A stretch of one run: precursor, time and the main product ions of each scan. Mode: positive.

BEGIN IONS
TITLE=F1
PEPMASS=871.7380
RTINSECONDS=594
198.052 10
226.952 18
299.195 11
313.277 17
315.194 12
335.260 10
353.265 10
371.218 12
373.231 28
389.228 14
507.369 17
533.241 9
569.419 11
579.289 19
592.264 11
594.280 9
611.463 100
612.468 35
627.460 49
628.461 24
645.472 15
646.484 11
653.469 9
675.459 11
715.366 26
755.403 10
795.435 12
807.518 11
835.455 9
837.476 85
838.479 46
839.486 23
853.468 45
854.479 28
855.462 15
869.421 15
END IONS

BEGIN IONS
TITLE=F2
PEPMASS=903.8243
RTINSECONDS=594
141.019 15
177.113 15
190.119 15
263.108 15
265.959 16
351.184 17
362.930 16
427.172 15
466.251 19
495.281 16
503.242 57
504.243 26
521.249 27
525.117 17
537.245 45
538.253 100
539.261 45
540.253 22
565.243 72
565.460 18
566.250 15
581.266 28
582.268 24
587.464 15
606.263 22
606.340 16
607.242 23
615.493 20
620.464 16
625.264 71
626.265 44
627.263 21
634.876 17
658.460 15
885.560 17
899.530 16
END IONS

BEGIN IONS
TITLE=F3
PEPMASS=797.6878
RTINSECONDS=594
111.037 12
121.068 10
157.098 12
192.110 12
201.119 10
211.209 12
226.952 10
237.151 11
239.132 11
282.278 11
285.245 12
335.260 14
365.204 11
367.134 11
374.183 10
375.061 11
421.282 12
432.311 10
469.267 11
469.960 10
533.272 15
559.307 11
599.271 12
624.531 12
652.398 12
719.005 12
728.450 11
735.332 10
758.481 10
761.480 100
762.485 36
763.487 19
764.505 16
778.532 14
795.531 28
795.595 16
END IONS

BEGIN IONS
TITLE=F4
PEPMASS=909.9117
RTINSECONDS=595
158.964 36
185.139 34
197.017 34
226.951 100
230.014 35
242.918 53
245.154 36
259.073 32
270.980 42
275.195 50
283.014 34
283.258 35
294.927 42
344.992 39
367.230 34
401.193 34
414.951 32
465.240 39
467.367 32
521.207 41
539.278 42
542.383 49
561.214 39
566.883 49
567.283 39
567.899 33
591.309 44
607.262 34
628.287 35
634.888 37
669.282 34
702.908 38
729.812 34
771.376 33
869.447 53
906.578 41
END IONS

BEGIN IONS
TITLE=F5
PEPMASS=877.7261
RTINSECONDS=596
202.043 25
204.019 28
217.076 24
226.948 30
270.989 25
299.068 26
307.158 25
336.266 29
337.175 33
359.820 30
377.267 38
385.195 26
417.253 25
471.212 38
473.106 47
485.240 25
517.398 24
533.280 28
551.285 45
552.286 33
571.361 27
573.258 27
583.257 100
584.257 55
585.241 24
588.404 28
615.474 28
621.226 57
691.383 35
807.521 80
808.518 44
809.526 44
829.499 34
830.505 27
840.502 28
875.530 28
END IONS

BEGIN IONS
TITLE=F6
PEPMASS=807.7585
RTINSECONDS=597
181.046 9
185.042 19
301.089 45
315.105 14
373.111 37
377.266 18
385.184 41
443.188 11
457.204 10
471.222 9
485.242 10
497.308 100
498.311 19
527.279 8
533.269 9
551.281 9
556.321 17
569.330 52
570.332 16
583.347 14
588.311 14
597.366 8
611.377 12
625.392 9
639.407 19
640.410 27
641.416 11
669.418 20
670.424 9
672.405 23
673.404 11
721.444 14
789.512 54
790.515 24
791.515 8
805.508 13
END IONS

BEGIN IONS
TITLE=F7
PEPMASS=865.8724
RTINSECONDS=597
150.107 24
169.057 32
177.008 24
186.159 21
230.996 23
254.133 21
267.028 25
330.125 21
334.244 22
335.260 31
353.263 24
371.234 21
445.245 24
508.574 21
558.413 21
579.284 26
579.826 21
584.276 23
593.272 34
610.454 23
611.466 100
615.237 21
621.937 22
627.462 54
645.480 24
685.365 24
731.023 21
790.510 22
794.476 22
795.426 22
805.487 29
815.505 25
837.474 76
853.481 58
854.463 26
862.696 26
END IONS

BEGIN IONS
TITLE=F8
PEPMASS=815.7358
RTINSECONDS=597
110.105 28
117.054 30
123.078 27
133.097 33
137.115 28
144.093 28
147.118 60
159.115 30
161.127 29
173.133 37
191.001 30
209.012 28
226.961 27
241.194 30
245.160 27
251.097 28
259.207 52
260.211 27
284.117 35
313.274 100
333.242 98
403.308 29
521.306 38
524.215 34
539.283 67
559.255 38
560.293 32
569.485 32
589.483 89
590.503 42
601.500 28
635.313 28
749.527 33
798.547 30
799.661 29
813.472 51
END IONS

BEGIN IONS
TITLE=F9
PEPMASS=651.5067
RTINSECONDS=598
422.245 8
459.220 11
460.222 8
461.239 6
473.226 7
474.231 13
475.246 7
476.215 6
485.234 10
486.201 14
487.204 6
487.240 7
499.210 12
503.246 13
504.246 7
505.220 6
515.243 10
531.233 6
532.245 7
541.223 7
549.286 20
550.263 5
551.292 10
559.268 100
560.276 54
561.285 7
577.280 5
578.291 9
579.300 14
580.298 5
587.264 30
588.268 21
633.304 27
634.309 10
649.305 6
649.442 11
END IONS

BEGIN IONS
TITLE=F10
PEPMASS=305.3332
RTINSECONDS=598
149.022 68
252.783 53
263.115 66
303.109 100
303.158 88
END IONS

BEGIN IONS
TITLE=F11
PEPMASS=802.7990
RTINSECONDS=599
147.113 13
185.041 21
301.089 37
313.273 44
315.105 15
329.119 13
357.153 13
371.168 25
373.109 23
377.265 14
385.183 18
425.214 14
429.172 10
457.204 14
467.371 13
497.308 100
498.313 17
569.330 87
570.333 11
583.343 19
589.482 24
590.484 17
597.362 21
611.372 22
625.389 34
639.404 11
669.416 15
679.434 19
680.444 43
683.435 10
697.455 14
709.455 14
712.434 15
721.450 15
789.512 54
790.519 11
END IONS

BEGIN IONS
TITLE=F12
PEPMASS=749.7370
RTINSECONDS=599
66.069 14
107.084 12
109.101 13
131.084 13
145.106 20
147.085 12
159.117 22
173.138 12
193.120 11
239.240 20
257.188 13
259.205 16
264.298 13
275.199 18
286.220 13
309.191 12
313.275 90
331.225 13
333.237 20
349.238 12
478.327 12
491.423 16
507.404 26
554.506 32
571.464 18
573.520 13
587.466 38
588.471 26
589.482 100
590.488 34
591.489 29
602.330 12
641.291 12
731.491 23
732.508 15
733.536 16
END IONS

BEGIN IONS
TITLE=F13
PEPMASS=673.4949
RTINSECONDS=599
275.156 17
313.269 40
390.265 15
496.425 14
498.200 21
507.403 20
508.413 24
519.367 38
521.196 23
524.343 15
526.200 18
537.219 47
538.236 19
539.202 18
539.232 16
540.208 17
556.267 17
581.229 16
582.255 14
583.265 26
584.273 18
599.262 100
600.269 69
601.273 43
602.283 16
610.247 16
613.407 20
626.258 19
627.256 61
628.263 25
629.301 18
643.447 16
655.291 62
656.295 29
670.551 18
671.398 25
END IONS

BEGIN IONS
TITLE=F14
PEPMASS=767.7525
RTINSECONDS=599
82.996 5
121.065 5
138.100 5
145.104 6
155.103 11
157.102 8
167.084 5
173.040 6
229.141 28
233.188 8
239.239 7
269.177 13
275.200 12
303.196 5
313.273 100
314.274 16
331.225 6
349.239 14
350.242 7
467.373 19
468.380 10
469.373 6
507.403 45
508.410 13
509.413 6
570.462 5
587.469 30
588.467 7
589.475 8
594.508 7
595.515 6
605.480 9
606.479 9
683.515 5
749.514 14
765.508 7
END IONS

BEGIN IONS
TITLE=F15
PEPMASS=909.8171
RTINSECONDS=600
203.102 9
211.215 11
226.938 11
257.101 17
261.135 11
283.279 11
285.240 12
298.925 9
310.992 9
324.143 10
330.950 9
336.263 11
337.256 9
347.093 14
362.169 10
391.291 9
413.259 10
469.267 18
519.282 18
521.321 11
593.281 12
595.318 11
627.269 14
631.328 100
632.334 37
633.327 15
673.289 10
681.346 60
682.351 33
747.505 20
748.501 18
770.838 11
896.086 13
905.694 11
906.158 11
906.519 10
END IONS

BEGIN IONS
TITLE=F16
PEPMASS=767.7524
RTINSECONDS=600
109.083 5
117.069 7
159.115 7
239.237 9
243.120 9
257.189 5
257.247 5
269.171 26
275.199 18
281.186 5
313.273 100
314.279 18
331.223 6
349.237 12
419.239 5
430.910 5
467.337 5
467.371 17
468.380 6
470.283 7
507.405 68
508.408 31
509.408 14
547.439 9
587.466 28
588.473 7
589.476 8
594.502 10
605.476 20
606.478 10
607.476 5
749.522 7
751.535 5
764.492 11
765.482 7
765.549 6
END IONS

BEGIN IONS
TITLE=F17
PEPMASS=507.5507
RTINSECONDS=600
95.086 32
133.102 33
135.084 32
149.134 33
171.018 30
227.204 35
242.179 38
251.138 35
256.263 64
312.806 33
331.167 41
342.101 38
356.868 39
363.325 31
381.191 30
382.435 41
385.695 35
421.224 58
427.353 29
437.230 47
439.282 31
445.363 33
454.708 29
467.356 29
467.793 31
477.401 28
486.364 29
490.422 37
505.130 29
505.257 34
505.425 100
505.541 36
505.770 29
505.814 41
END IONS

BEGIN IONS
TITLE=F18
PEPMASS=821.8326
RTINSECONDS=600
115.118 46
161.053 47
173.075 56
185.134 59
204.102 42
214.097 49
231.138 42
242.287 43
290.142 47
308.195 44
317.061 58
317.107 42
345.247 52
389.090 47
403.337 42
427.106 44
456.296 42
494.286 42
521.460 54
548.434 46
563.324 45
564.198 44
599.267 40
673.297 100
674.294 49
675.351 51
676.323 40
715.558 56
752.980 42
775.378 44
817.500 42
818.583 54
819.458 51
819.541 80
819.596 61
819.745 41
END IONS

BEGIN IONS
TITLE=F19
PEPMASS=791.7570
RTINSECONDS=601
109.108 5
145.051 4
148.142 4
171.084 5
202.989 4
203.054 5
239.235 9
241.065 4
245.154 5
261.168 5
311.199 4
313.272 14
314.279 4
317.205 11
342.284 4
345.210 4
447.301 4
475.319 5
491.261 17
497.307 100
498.315 20
505.381 5
535.286 37
536.292 8
571.425 4
625.393 4
629.480 4
630.482 4
662.465 4
743.404 4
756.479 5
787.522 5
787.571 7
788.559 7
789.512 16
789.580 8
END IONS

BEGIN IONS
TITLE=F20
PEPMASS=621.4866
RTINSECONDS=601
179.180 4
431.186 5
433.233 7
434.250 5
447.212 13
459.222 5
460.222 11
461.231 17
462.235 9
463.251 6
473.226 6
474.235 7
475.386 4
477.370 4
487.244 5
491.210 6
492.250 6
505.225 8
518.250 4
533.254 14
534.240 4
534.267 9
560.226 6
561.286 100
562.287 41
563.285 6
564.282 4
575.262 5
576.275 5
589.291 9
593.277 20
594.284 8
595.357 4
608.548 4
619.408 9
621.495 5
END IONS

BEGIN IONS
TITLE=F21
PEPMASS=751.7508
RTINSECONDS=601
109.029 6
119.086 8
121.100 8
131.082 6
147.116 7
149.131 5
159.113 8
161.134 8
171.118 5
185.133 6
231.212 5
241.196 8
257.189 6
259.205 18
275.200 8
313.272 50
314.274 21
331.214 5
333.245 11
475.312 5
493.285 10
547.429 5
554.514 6
571.479 7
572.527 10
587.467 22
589.483 100
590.483 34
591.489 5
592.494 8
651.458 8
715.527 7
733.517 6
734.535 6
748.548 6
749.518 21
END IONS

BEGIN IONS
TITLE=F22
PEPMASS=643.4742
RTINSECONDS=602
105.072 39
175.070 33
181.125 29
214.234 30
231.177 33
245.083 30
250.139 26
269.185 45
297.214 26
311.270 31
320.226 27
335.228 26
382.194 30
390.253 26
434.271 35
445.401 35
463.358 33
464.327 28
469.193 42
481.364 27
501.198 28
509.199 32
527.208 30
539.242 100
540.241 67
541.244 27
544.234 26
554.308 31
558.390 33
566.460 31
599.409 26
602.276 26
629.264 33
629.474 35
640.406 94
643.467 62
END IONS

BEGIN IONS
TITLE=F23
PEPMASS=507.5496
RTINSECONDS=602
135.116 52
138.137 81
148.088 52
149.134 64
155.065 53
160.098 64
177.109 65
215.094 77
227.099 51
255.162 56
257.152 52
284.298 71
292.237 57
298.175 60
313.260 48
313.288 51
346.313 61
373.211 53
377.242 49
438.232 55
446.817 51
451.227 47
457.317 48
459.277 79
465.344 75
467.243 65
467.363 57
504.442 53
504.473 51
504.822 71
505.253 49
505.328 45
505.427 100
END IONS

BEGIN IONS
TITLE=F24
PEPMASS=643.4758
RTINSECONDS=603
144.101 30
221.137 26
252.157 26
253.813 29
257.099 24
257.181 28
269.180 29
291.187 24
331.152 29
345.221 26
393.297 46
440.826 28
484.218 40
484.264 26
527.207 58
528.346 30
530.365 24
539.241 100
540.245 42
541.434 30
542.231 38
543.235 25
557.262 27
563.725 25
570.768 27
591.126 29
593.179 24
614.472 32
622.494 24
623.428 29
624.413 30
637.426 34
640.410 54
640.460 29
641.174 26
641.252 46
END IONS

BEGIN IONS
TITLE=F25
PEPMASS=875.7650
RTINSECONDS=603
259.080 29
273.229 12
299.070 67
301.206 23
333.206 15
337.176 12
413.268 20
414.267 12
497.301 53
498.315 15
537.299 62
538.301 13
551.280 71
552.289 19
573.264 57
574.274 14
583.253 12
594.277 11
611.473 19
681.420 41
682.435 17
721.452 22
761.484 55
762.487 25
790.510 12
792.531 12
807.522 100
808.531 96
809.531 32
829.505 71
830.510 34
831.520 14
837.490 27
871.573 14
872.487 19
872.570 12
END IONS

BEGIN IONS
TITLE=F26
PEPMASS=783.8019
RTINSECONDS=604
301.139 3
393.297 100
394.301 22
395.303 3
413.266 39
414.270 9
END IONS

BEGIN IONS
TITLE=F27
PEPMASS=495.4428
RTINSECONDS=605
108.077 33
138.095 33
170.101 36
226.952 100
270.316 40
271.902 43
295.967 34
307.134 37
315.157 33
339.867 36
359.089 33
395.241 30
413.271 25
414.274 62
429.247 33
430.905 33
453.422 36
463.281 35
479.376 32
488.112 43
492.310 30
493.216 31
493.276 27
END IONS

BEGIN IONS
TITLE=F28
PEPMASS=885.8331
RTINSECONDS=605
301.141 3
313.265 2
413.265 36
414.268 7
495.300 100
496.304 32
497.306 11
513.318 2
END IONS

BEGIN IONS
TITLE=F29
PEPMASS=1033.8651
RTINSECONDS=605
138.055 5
164.128 7
209.043 6
269.989 5
281.059 6
284.140 5
299.076 8
360.078 5
445.169 5
463.367 6
472.180 5
506.750 6
514.258 5
540.152 5
584.247 5
584.368 7
602.266 7
605.293 6
632.492 6
637.253 6
640.482 6
643.291 100
643.476 5
644.292 57
645.296 17
646.147 7
646.315 10
692.243 5
692.293 5
737.461 5
879.481 6
898.489 5
916.458 5
1030.679 7
1030.731 8
1031.524 5
END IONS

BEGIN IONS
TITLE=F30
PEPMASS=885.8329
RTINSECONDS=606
127.034 5
133.063 5
200.950 6
211.204 5
226.953 7
242.046 5
302.140 5
344.228 5
373.092 4
374.985 6
404.913 4
412.734 6
413.268 32
414.265 6
431.022 6
459.285 5
469.198 5
493.106 5
494.391 5
494.565 21
495.298 100
495.570 7
496.221 5
496.302 18
497.304 8
498.892 8
499.120 6
499.395 5
510.255 4
618.054 5
637.331 4
751.398 4
815.580 5
816.515 6
842.357 5
871.498 5
END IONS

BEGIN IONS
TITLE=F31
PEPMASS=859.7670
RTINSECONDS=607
226.954 6
227.042 6
259.080 10
299.069 8
315.196 6
339.188 6
353.197 6
358.237 5
365.235 6
373.253 6
413.268 8
414.284 6
434.303 5
469.290 8
471.450 6
497.305 9
498.309 6
499.257 6
518.368 6
523.559 6
535.281 10
536.302 6
537.295 6
615.390 6
637.441 6
721.443 9
790.530 8
791.527 100
792.530 39
793.532 13
794.524 7
813.520 9
814.521 6
856.577 6
857.483 6
857.551 7
END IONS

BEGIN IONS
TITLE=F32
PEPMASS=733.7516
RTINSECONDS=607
91.053 73
100.072 52
132.101 53
200.091 51
203.029 54
226.951 51
270.103 53
273.183 65
279.158 62
283.078 68
295.163 58
307.151 51
313.286 100
325.237 59
337.139 61
341.211 56
353.164 52
355.133 63
384.184 56
386.230 53
393.203 52
393.285 57
408.154 54
414.284 65
443.291 52
476.210 53
507.431 58
570.497 59
590.420 79
595.231 51
597.369 71
625.476 56
629.074 70
669.420 61
714.430 51
730.609 56
END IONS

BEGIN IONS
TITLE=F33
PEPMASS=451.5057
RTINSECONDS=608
141.085 8
162.966 8
215.167 9
240.982 12
245.089 10
299.345 8
312.144 8
323.291 11
337.176 11
381.299 5
382.844 9
405.313 10
413.264 100
414.265 25
449.192 8
449.245 11
449.289 11
END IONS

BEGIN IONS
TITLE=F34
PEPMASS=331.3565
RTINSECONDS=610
129.998 76
155.956 100
218.878 82
240.276 94
265.960 88
314.198 88
329.229 88
END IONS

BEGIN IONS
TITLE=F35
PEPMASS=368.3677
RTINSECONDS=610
105.011 53
112.021 100
133.032 60
144.103 46
145.096 33
158.028 36
164.078 44
166.038 43
191.111 54
207.144 46
218.896 44
227.036 35
236.233 42
239.933 34
294.234 40
295.228 38
301.145 39
302.178 42
304.080 41
320.229 34
324.319 34
340.238 37
341.222 40
366.150 40
366.284 59
END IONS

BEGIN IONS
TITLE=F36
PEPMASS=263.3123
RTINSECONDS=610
105.066 5
123.116 4
161.134 6
195.118 5
239.114 5
245.033 5
246.227 4
248.092 5
260.890 6
261.132 100
261.262 5
END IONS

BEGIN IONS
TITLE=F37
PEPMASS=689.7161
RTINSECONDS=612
197.128 49
216.921 53
226.946 70
258.200 60
262.144 63
262.225 58
274.177 58
275.209 51
277.087 58
282.951 54
290.213 57
296.100 53
300.158 52
313.273 86
314.105 58
314.271 49
343.150 58
406.921 53
410.461 52
417.794 53
420.879 60
430.905 49
437.153 68
448.277 51
461.240 52
469.931 54
601.305 52
645.682 53
657.373 53
670.391 53
671.509 54
686.402 86
687.124 58
687.250 65
687.391 100
687.586 53
END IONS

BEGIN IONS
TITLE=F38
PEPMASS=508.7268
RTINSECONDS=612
124.042 64
133.084 69
165.897 77
181.079 80
196.044 78
216.998 70
242.284 62
254.283 69
268.122 78
276.157 66
305.132 64
312.668 73
320.200 70
327.196 75
341.152 100
348.349 80
349.159 73
374.881 59
400.377 62
402.290 62
427.193 69
427.415 64
439.265 62
441.255 70
445.228 83
466.739 81
469.822 66
471.106 72
487.817 73
491.420 95
493.384 64
505.309 77
505.353 72
506.526 97
506.813 78
507.210 75
END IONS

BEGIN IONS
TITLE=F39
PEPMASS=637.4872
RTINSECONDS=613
133.099 19
135.079 19
158.961 35
190.160 16
193.046 17
199.089 17
226.952 67
235.123 18
301.081 26
362.923 43
430.908 16
435.215 49
460.269 19
463.209 24
503.258 16
504.248 21
530.959 20
549.257 28
550.252 56
559.273 17
561.285 36
563.261 16
564.269 49
569.319 18
578.287 100
579.287 51
580.294 24
606.271 17
608.924 18
617.433 21
623.399 16
623.491 56
634.460 25
635.323 22
635.375 17
635.444 27
END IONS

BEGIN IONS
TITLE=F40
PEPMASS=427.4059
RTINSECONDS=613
109.097 15
142.070 13
144.072 24
145.100 16
158.963 18
167.055 14
187.063 13
223.146 19
226.950 100
260.073 17
289.220 18
301.157 14
302.146 16
311.293 14
315.160 13
317.318 14
330.316 15
338.404 16
384.292 13
385.018 18
385.174 29
385.799 14
395.023 21
411.359 13
424.277 18
424.494 15
425.260 10
425.337 12
425.396 14
425.485 23
425.766 14
END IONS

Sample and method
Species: Cyanobacteria
Acquired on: maXis
Preparation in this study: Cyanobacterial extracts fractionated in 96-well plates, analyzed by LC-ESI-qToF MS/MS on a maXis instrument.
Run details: method: LC-ESI-qToF MS/MS, maXis
Data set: Cyanobacteria
